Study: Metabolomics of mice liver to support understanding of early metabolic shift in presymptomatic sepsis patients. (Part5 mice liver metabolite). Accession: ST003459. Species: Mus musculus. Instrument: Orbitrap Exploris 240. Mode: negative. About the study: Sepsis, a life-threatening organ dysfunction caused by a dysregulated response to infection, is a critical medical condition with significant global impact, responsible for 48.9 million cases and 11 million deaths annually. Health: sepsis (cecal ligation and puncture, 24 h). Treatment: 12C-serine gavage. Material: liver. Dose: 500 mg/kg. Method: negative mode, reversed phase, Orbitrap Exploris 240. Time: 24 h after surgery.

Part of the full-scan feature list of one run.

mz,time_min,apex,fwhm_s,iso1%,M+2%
112.986,0.05,5.1e5,13,-,-
145.931,0.10,1.5e6,6,-,-
100.934,0.12,9.1e5,6,-,-
207.837,0.13,3.9e5,8,-,-
205.840,0.13,3.5e5,10,-,-
125.873,0.16,1.2e6,11,-,-
215.869,0.16,1.2e6,10,-,-
217.866,0.16,8.2e5,10,2,13
127.870,0.16,7.2e5,10,3,15
137.899,0.16,5.6e5,13,4,-
167.928,0.16,3.6e5,12,-,-
134.988,0.16,3.2e5,25,-,-
213.915,0.16,1.9e5,13,-,-
211.918,0.17,6.0e5,13,-,-
102.949,0.18,5.2e5,5,-,-
145.931,0.19,2.4e6,6,2,1
98.907,0.22,3.4e5,4,-,-
656.715,0.22,2.9e5,9,25,15
307.856,0.22,2.5e5,22,-,-
304.870,0.22,2.4e5,56,16,13
348.859,0.22,2.3e5,52,-,-
239.903,0.22,2.2e5,30,-,-
511.793,0.22,2.1e5,16,27,-
465.787,0.22,1.9e5,16,45,-
152.979,0.22,1.9e5,20,-,-
146.939,0.23,2.9e6,11,2,1
190.928,0.23,1.8e6,11,-,-
102.949,0.23,1.0e6,5,-,-
336.859,0.23,8.6e5,7,8,18
231.932,0.23,7.1e5,52,-,-
187.942,0.23,6.1e5,48,-,-
180.900,0.23,4.1e5,14,-,-
136.910,0.23,2.6e5,13,-,-
308.864,0.23,2.4e5,8,-,-
144.943,0.23,1.8e5,14,-,-
198.936,0.25,9.2e5,51,-,-
134.865,0.26,1.5e6,21,-,-
344.866,0.26,2.6e5,15,20,-
326.830,0.26,2.4e5,9,-,-
157.872,0.28,5.2e5,22,-,-
112.986,0.28,4.1e5,6,-,-
155.874,0.29,7.8e5,30,-,-
145.931,0.30,1.9e6,13,-,-
136.863,0.30,5.0e5,21,-,-
232.764,0.31,2.3e5,14,-,-
132.868,0.32,1.6e6,21,-,-
170.941,0.35,2.6e5,52,-,-
102.949,0.41,3.9e5,4,-,-
112.986,0.44,4.5e5,9,-,-
145.931,0.53,1.9e6,10,-,-
187.874,0.53,2.3e5,39,-,-
68.996,0.62,3.0e5,7,-,-
102.949,0.67,3.3e5,9,-,-
137.899,0.69,5.7e5,4,-,-
199.899,0.70,2.3e5,47,-,-
68.996,0.75,3.2e5,8,-,-
145.931,0.80,1.9e6,10,-,-
68.996,0.84,3.3e5,5,-,-
145.931,0.87,1.9e6,6,-,-
137.899,0.87,5.6e5,12,-,-
153.913,0.87,1.9e5,44,-,-
102.949,0.90,3.7e5,14,-,-
229.874,0.91,2.1e5,62,-,-
68.996,0.97,3.5e5,7,-,-
215.868,0.98,1.7e6,38,3,64
125.873,0.98,1.5e6,38,-,-
127.870,0.98,8.9e5,40,3,16
207.837,0.98,4.6e5,35,-,-
205.840,0.98,4.1e5,37,-,-
225.897,0.99,2.3e6,44,3,32
135.902,0.99,2.1e6,47,-,-
197.902,0.99,6.5e5,48,-,-
137.899,0.99,5.7e5,7,-,-
235.926,1.01,2.8e6,57,4,2
145.931,1.01,2.5e6,7,-,-
207.931,1.01,1.1e6,55,3,-
163.941,1.01,2.8e5,55,-,-
129.936,1.01,2.2e5,5,-,-
114.989,1.01,2.1e5,4,-,-
179.936,1.01,2.0e5,55,-,-
174.956,1.02,3.1e6,4,3,1
158.979,1.02,1.5e6,3,11,16
130.984,1.02,6.9e5,4,13,15
146.961,1.02,6.5e5,4,-,-
272.959,1.02,5.7e5,3,25,25
288.937,1.02,4.4e5,3,14,-
304.908,1.02,2.9e5,4,24,25
136.872,1.02,2.2e5,4,-,-
134.875,1.02,1.9e5,4,-,-
170.833,1.03,3.9e5,4,6,57
168.836,1.03,2.4e5,4,-,-
112.986,1.08,5.9e6,3,2,-
128.960,1.08,3.4e6,2,-,-
157.872,1.08,1.1e6,5,-,-
178.880,1.08,8.0e5,3,-,-
121.913,1.08,4.2e5,2,-,-
180.973,1.08,3.5e5,4,-,-
248.961,1.08,3.3e5,3,-,-
96.970,1.09,4.0e6,3,-,-
155.874,1.09,1.5e6,5,-,-
159.869,1.09,2.3e5,3,-,-
102.957,1.10,2.8e5,2,-,-
96.960,1.12,2.2e5,6,-,-
153.869,1.12,2.1e5,3,-,-
197.808,1.13,6.4e7,3,2,47
195.811,1.13,5.3e7,3,2,-
201.802,1.13,6.2e6,3,-,-
193.816,1.13,3.1e6,3,-,-
205.840,1.13,2.8e6,3,2,98
161.850,1.13,1.2e6,3,-,-
202.079,1.13,1.2e6,3,11,-
163.847,1.13,1.1e6,3,-,-
209.834,1.13,9.9e5,3,-,-
104.035,1.13,7.0e5,3,-,-
132.030,1.13,4.5e5,3,-,-
286.978,1.13,3.6e5,2,-,-
165.844,1.13,3.5e5,3,-,-
177.845,1.13,1.9e5,3,-,-
203.844,1.13,1.8e5,3,-,-
179.842,1.13,1.8e5,3,-,-
124.007,1.14,9.7e6,3,2,4
110.985,1.14,1.3e6,3,-,-
78.959,1.14,1.1e6,5,-,-
125.873,1.14,8.7e5,6,-,-
154.062,1.14,6.3e5,3,-,-
127.870,1.14,5.6e5,6,-,-
193.035,1.14,2.4e5,4,-,-
300.049,1.14,2.1e5,3,-,-
132.868,1.15,1.5e6,12,-,-
255.822,1.15,7.1e5,4,-,-
273.824,1.15,7.0e5,3,-,-
271.827,1.15,6.7e5,3,-,-
257.819,1.15,6.6e5,4,-,-
235.850,1.15,6.2e5,2,-,-
228.064,1.15,3.8e5,3,-,-
168.043,1.15,3.7e5,3,-,-
237.847,1.15,3.5e5,2,-,-
275.821,1.15,2.0e5,2,-,-
259.816,1.15,1.9e5,5,-,-
160.842,1.16,1.1e7,4,2,99
231.932,1.16,4.6e6,3,-,-
187.942,1.16,3.6e6,3,-,-
164.836,1.16,3.2e6,5,3,11
134.865,1.16,1.2e6,12,-,-
158.847,1.16,5.9e5,5,-,-
136.863,1.16,4.5e5,12,-,-
232.931,1.16,4.3e5,4,-,-
188.941,1.16,4.2e5,3,17,-
229.012,1.16,2.2e5,3,-,-
229.937,1.16,2.2e5,3,-,-
143.952,1.16,2.0e5,2,-,-
183.848,1.17,2.6e5,5,-,-
212.905,1.17,2.1e5,3,-,-
195.051,1.18,2.6e6,3,7,2
187.861,1.18,1.6e6,3,2,63
145.062,1.18,8.6e5,3,5,-
215.869,1.18,5.4e5,5,-,-
102.949,1.18,2.9e5,10,-,-
143.865,1.18,2.0e5,3,-,-
68.996,1.19,5.7e5,5,-,-
141.868,1.19,3.6e5,3,-,-
217.866,1.19,3.5e5,5,-,-
242.916,1.19,3.5e5,3,-,-
244.913,1.19,2.3e5,2,-,-
219.845,1.19,2.0e5,7,-,-
214.880,1.19,1.9e5,3,-,-
165.040,1.22,4.6e5,3,-,-
124.991,1.22,1.9e5,3,-,-
302.101,1.22,1.8e5,3,-,-
215.033,1.23,5.4e6,3,7,33
112.986,1.23,2.4e6,6,2,1
179.056,1.23,2.0e6,3,7,2
146.046,1.23,1.4e6,3,6,-
367.105,1.23,1.3e6,3,15,-
89.024,1.23,1.1e6,5,3,-
293.049,1.23,4.2e5,5,-,-
225.062,1.23,3.4e5,3,9,-
119.035,1.23,3.3e5,3,-,-
151.077,1.23,3.1e5,3,-,-
366.109,1.23,3.0e5,2,-,-
71.014,1.23,2.8e5,3,-,-
161.046,1.23,2.4e5,3,8,-
170.833,1.23,2.4e5,7,-,-
101.024,1.23,2.4e5,3,-,-
323.979,1.23,2.0e5,6,16,-
339.838,1.23,1.9e5,7,-,-
126.905,1.24,1.2e6,3,-,-
339.898,1.24,1.0e6,5,-,-
341.895,1.24,1.0e6,5,-,-
68.996,1.24,7.6e5,4,1,-
224.803,1.24,6.3e5,3,-,-
226.801,1.24,4.8e5,3,-,-
303.921,1.25,3.7e6,5,8,61
307.915,1.25,3.3e5,5,9,-
343.891,1.25,2.8e5,5,-,-
301.926,1.25,2.1e5,5,-,-
267.944,1.26,9.4e5,5,7,31
313.950,1.26,3.1e5,6,-,-
277.973,1.27,2.6e5,5,8,-
155.874,1.28,6.4e5,5,-,-
157.872,1.28,4.4e5,5,-,-
205.840,1.29,5.9e5,8,-,-
68.996,1.30,5.1e5,3,-,-
102.949,1.30,2.9e5,5,-,-
247.963,1.32,1.8e5,4,-,-
273.910,1.33,1.1e6,4,5,58
237.934,1.33,3.6e5,3,-,-
185.022,1.34,1.6e6,4,4,-
256.059,1.34,4.5e5,3,10,36
309.887,1.34,4.4e5,3,-,-
334.076,1.34,4.3e5,3,11,-
308.971,1.34,2.7e5,4,10,34
311.884,1.34,2.7e5,4,-,-
344.948,1.34,1.9e5,4,-,-
157.037,1.36,6.0e5,4,4,-
215.905,1.37,7.0e5,3,-,-
68.996,1.37,6.8e5,5,-,-
217.902,1.37,4.4e5,3,-,-
179.928,1.37,3.0e5,3,-,-
215.160,1.39,4.1e5,3,-,-
152.120,1.39,2.1e5,3,-,-
178.978,1.40,1.0e6,53,4,14
126.881,1.40,2.3e5,5,-,-
136.910,1.40,2.0e5,5,-,-
170.871,1.40,1.9e5,14,-,-
334.076,1.47,2.2e5,3,-,-
160.061,1.47,2.1e5,2,-,-
344.947,1.50,2.8e5,5,9,55
273.910,1.50,2.1e5,3,-,-
225.897,1.54,2.7e6,9,3,34
135.902,1.54,2.2e6,9,-,-
207.931,1.54,8.8e5,43,3,4
100.934,1.54,6.9e5,3,-,-
137.899,1.54,6.8e5,8,3,-
129.936,1.54,4.6e5,3,-,-
116.928,1.54,2.9e5,14,-,-
101.941,1.54,2.4e5,4,-,-
163.941,1.54,2.3e5,30,-,-
123.902,1.54,2.0e5,11,-,-
173.926,1.54,1.9e5,3,-,-
144.923,1.54,1.9e5,3,-,-
223.902,1.54,1.8e5,7,-,-
235.926,1.55,4.2e6,4,4,-
145.931,1.55,3.0e6,4,2,1
206.973,1.55,1.3e6,25,5,1
198.936,1.55,7.2e5,27,-,-
68.996,1.55,6.8e5,9,-,-
425.081,1.55,3.7e5,2,-,-
88.040,1.55,3.5e5,3,-,-
233.931,1.55,2.5e5,6,-,-
170.941,1.55,1.9e5,33,-,-
143.935,1.55,1.8e5,4,-,-
102.949,1.56,3.0e5,8,-,-
133.014,1.60,9.6e5,3,4,-
166.018,1.60,2.5e5,3,-,-
217.866,1.67,1.2e6,28,2,-
207.837,1.67,6.2e5,28,-,-
161.850,1.67,2.4e5,28,-,-
163.847,1.67,2.4e5,28,-,-
125.873,1.68,1.6e6,10,3,63
187.874,1.68,1.9e5,28,-,-
100.934,1.70,2.1e5,9,-,-
197.902,1.75,5.6e5,45,-,-
219.863,1.75,2.0e5,28,-,-
215.869,1.76,1.9e6,28,2,1
125.873,1.79,1.5e6,19,-,-
199.899,1.81,1.9e5,29,-,-
145.931,1.82,1.8e6,19,-,-
68.996,1.83,5.2e5,21,-,-
260.994,1.83,4.4e5,3,-,-
219.845,1.94,2.3e5,49,-,-
229.874,1.94,2.0e5,48,-,-
100.934,1.95,3.0e5,4,-,-
317.937,1.96,9.4e5,4,9,60
327.966,1.96,4.7e5,4,10,30
337.994,1.96,2.6e5,4,-,-
129.936,1.97,2.3e5,11,-,-
209.834,1.99,2.1e5,28,-,-
89.024,2.07,1.9e6,2,11,2
243.968,2.09,4.1e6,2,-,-
171.947,2.09,1.0e6,5,-,-
173.962,2.09,7.7e5,2,-,-
244.968,2.09,4.6e5,2,-,-
201.957,2.09,3.6e5,3,-,-
155.952,2.09,2.9e5,2,-,-
116.928,2.09,2.4e5,31,-,-
157.968,2.09,2.2e5,3,-,-
241.974,2.09,2.0e5,2,-,-
227.937,2.09,2.0e5,4,-,-
99.926,2.09,1.8e5,3,-,-
89.024,2.10,7.5e6,2,3,1
231.967,2.10,1.7e6,3,3,-
187.042,2.10,7.2e5,3,8,-
68.996,2.10,5.6e5,11,-,-
178.920,2.10,2.1e5,3,-,-
346.880,2.10,1.8e5,4,12,-
213.889,2.11,2.9e5,5,-,-
215.886,2.11,1.8e5,6,-,-
125.873,2.27,1.6e6,37,-,-
127.870,2.27,9.6e5,31,-,-
116.928,2.27,2.5e5,19,-,-
68.996,2.32,3.8e5,13,-,-
102.949,2.42,3.0e5,14,-,-
68.996,2.49,4.4e5,24,-,-
111.020,2.50,2.9e5,4,5,-
116.928,2.58,2.5e5,22,-,-
128.035,2.63,3.0e5,4,-,-
262.929,2.63,2.7e5,4,7,30
252.900,2.64,2.1e5,4,-,-
102.949,2.68,2.7e5,17,-,-
155.874,2.68,2.6e5,35,-,-
145.931,2.71,1.6e6,6,-,-
127.870,2.71,9.5e5,6,-,-
68.996,2.83,3.8e5,11,-,-
100.934,2.83,2.0e5,10,-,-
287.926,2.85,4.1e5,5,8,61
297.955,2.85,2.2e5,5,-,-
209.834,2.86,2.0e5,111,-,-
89.024,2.90,3.2e5,4,-,-
123.902,2.93,1.8e5,38,-,-
102.949,2.96,2.8e5,11,-,-
145.931,3.03,1.7e6,20,-,-
217.866,3.03,1.3e6,111,-,-
137.899,3.03,5.7e5,57,-,-
163.847,3.03,2.5e5,110,-,-
187.874,3.03,2.2e5,111,-,-
127.870,3.07,1.0e6,20,-,-
215.869,3.08,2.0e6,111,-,-
125.873,3.08,1.7e6,76,-,-
205.840,3.08,6.0e5,111,-,-
161.850,3.08,2.2e5,111,3,-
207.837,3.12,6.3e5,102,-,-
219.863,3.12,2.2e5,111,-,-
127.870,3.13,1.1e6,56,-,-
100.934,3.13,5.7e5,3,-,-
129.936,3.13,3.7e5,8,-,-
116.928,3.13,3.2e5,44,-,-
129.867,3.13,1.8e5,111,-,-
102.949,3.17,2.8e5,10,-,-
145.931,3.27,1.7e6,19,-,-
68.996,3.27,3.7e5,6,-,-
68.996,3.32,3.7e5,19,-,-
102.949,3.32,3.0e5,13,3,-
145.931,3.53,1.8e6,26,-,-
188.056,3.62,2.3e5,4,10,-
68.996,3.64,3.8e5,10,-,-
199.899,3.73,2.2e5,132,-,-
68.996,3.82,3.8e5,6,-,-
207.931,3.89,8.1e5,132,-,-
197.902,3.89,6.0e5,129,-,-
129.936,3.96,3.8e5,6,7,-
116.928,3.96,2.9e5,28,-,-
145.931,3.99,2.1e6,10,-,-
134.865,4.02,3.3e5,8,-,-
285.073,4.03,1.1e6,4,-,-
68.996,4.03,5.5e5,5,-,-
380.224,4.03,4.3e5,4,15,-
426.230,4.03,3.0e5,4,16,-
275.044,4.03,2.7e5,4,-,-
162.839,4.03,2.4e5,6,-,-
286.081,4.03,2.4e5,4,9,9
160.842,4.03,2.2e5,7,-,-
353.060,4.03,2.1e5,4,21,-
215.869,4.09,1.8e6,27,2,69
205.840,4.09,4.7e5,13,3,-
129.936,4.09,2.1e5,6,-,-
100.934,4.09,2.0e5,7,-,-
116.928,4.13,2.5e5,8,-,-
225.897,4.14,2.5e6,29,-,-
135.902,4.14,2.0e6,141,-,-
227.894,4.14,8.2e5,29,-,-
137.899,4.14,6.0e5,85,-,-
163.941,4.14,2.2e5,130,-,-
219.863,4.14,1.9e5,14,-,-
123.902,4.15,1.9e5,79,-,-
68.996,4.17,5.0e5,8,-,-
235.926,4.19,2.6e6,142,-,-
145.931,4.19,2.2e6,29,2,1
132.868,4.19,4.3e5,7,-,-
275.010,4.19,3.1e5,4,-,-
102.949,4.21,3.5e5,30,-,-
89.024,4.24,4.0e5,80,-,-
135.031,4.27,1.0e6,3,6,-
68.996,4.29,6.2e5,11,-,-
68.996,4.40,6.2e5,4,-,-
134.865,4.44,3.1e5,15,-,-
132.868,4.47,3.9e5,14,-,-
155.874,4.47,2.7e5,15,-,-
157.872,4.47,1.8e5,15,-,-
116.928,4.48,1.8e5,10,-,-
611.145,4.51,1.5e6,3,27,12
665.064,4.51,2.1e5,3,-,-
68.996,4.52,6.3e5,10,-,-
237.934,4.52,5.5e5,4,6,33
227.905,4.52,4.9e5,3,4,59
247.962,4.52,4.5e5,4,7,-
103.040,4.52,3.0e5,4,-,-
151.026,4.55,2.3e6,3,5,-
248.925,4.55,2.3e5,4,-,-
296.956,4.55,1.9e5,4,-,-
